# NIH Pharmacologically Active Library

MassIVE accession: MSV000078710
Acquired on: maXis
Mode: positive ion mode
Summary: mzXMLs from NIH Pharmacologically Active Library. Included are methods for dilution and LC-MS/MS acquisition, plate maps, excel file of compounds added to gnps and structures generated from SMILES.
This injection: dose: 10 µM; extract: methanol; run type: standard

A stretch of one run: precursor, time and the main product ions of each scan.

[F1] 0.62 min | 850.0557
[
368.990: 23
543.883: 20
583.969: 27
619.151: 22
659.092: 26
675.972: 33
676.051: 23
676.984: 23
692.382: 22
693.797: 20
758.756: 25
807.996: 100
808.986: 34
810.031: 23
]

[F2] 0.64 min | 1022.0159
[
160.078: 32
605.862: 25
776.490: 16
796.578: 27
804.603: 31
832.762: 26
859.362: 25
859.613: 19
943.978: 100
944.953: 37
945.016: 37
945.958: 27
945.999: 17
972.891: 20
]

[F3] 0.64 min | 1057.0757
[
102.038: 23
133.982: 20
136.075: 76
137.082: 22
210.076: 33
523.943: 23
552.106: 20
609.321: 27
660.723: 21
802.008: 21
916.002: 24
922.997: 21
943.988: 100
944.997: 40
]

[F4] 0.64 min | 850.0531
[
173.995: 21
175.984: 25
248.920: 21
309.963: 19
321.938: 22
371.786: 21
460.370: 20
563.967: 31
654.950: 20
666.727: 19
675.968: 19
720.331: 19
808.009: 100
808.998: 31
]

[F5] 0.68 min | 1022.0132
[
152.955: 28
447.706: 26
451.932: 23
509.026: 30
518.799: 23
519.461: 30
519.992: 25
540.495: 29
739.808: 27
795.348: 34
943.997: 100
944.980: 100
945.042: 34
945.970: 25
]

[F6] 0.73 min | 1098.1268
[
63.072: 24
133.980: 22
160.074: 100
161.084: 24
174.014: 32
177.105: 33
178.946: 42
257.110: 19
448.768: 20
475.871: 25
684.871: 20
787.967: 22
943.987: 24
945.002: 21
]

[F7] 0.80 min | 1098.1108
[
85.017: 15
86.077: 12
132.081: 12
160.075: 100
161.078: 15
177.012: 11
177.107: 16
296.873: 12
789.991: 9
793.799: 10
829.984: 8
885.562: 8
917.930: 9
922.011: 8
]

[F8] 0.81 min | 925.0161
[
677.974: 8
789.988: 12
922.008: 100
923.010: 44
]

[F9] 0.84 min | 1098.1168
[
46.022: 8
67.050: 9
112.078: 10
143.079: 8
146.123: 11
159.882: 10
160.077: 100
176.999: 8
178.108: 8
178.948: 8
312.892: 10
453.960: 9
922.003: 8
1068.048: 10
]

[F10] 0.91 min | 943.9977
[
327.068: 65
386.978: 63
480.462: 100
565.997: 77
587.823: 63
704.770: 62
708.664: 81
816.103: 56
829.989: 60
846.093: 62
887.998: 75
902.002: 56
934.672: 56
940.883: 67
]

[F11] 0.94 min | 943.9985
[
132.984: 24
164.947: 21
448.873: 19
494.077: 22
568.951: 15
605.837: 19
622.578: 27
645.955: 17
709.332: 19
839.287: 16
902.989: 19
907.036: 16
932.356: 20
943.987: 100
]

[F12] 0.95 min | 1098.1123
[
86.027: 6
143.077: 6
160.040: 7
160.075: 100
161.079: 20
161.105: 5
177.101: 16
178.100: 5
179.108: 6
598.487: 5
816.268: 6
903.557: 6
1004.694: 9
1058.026: 6
]
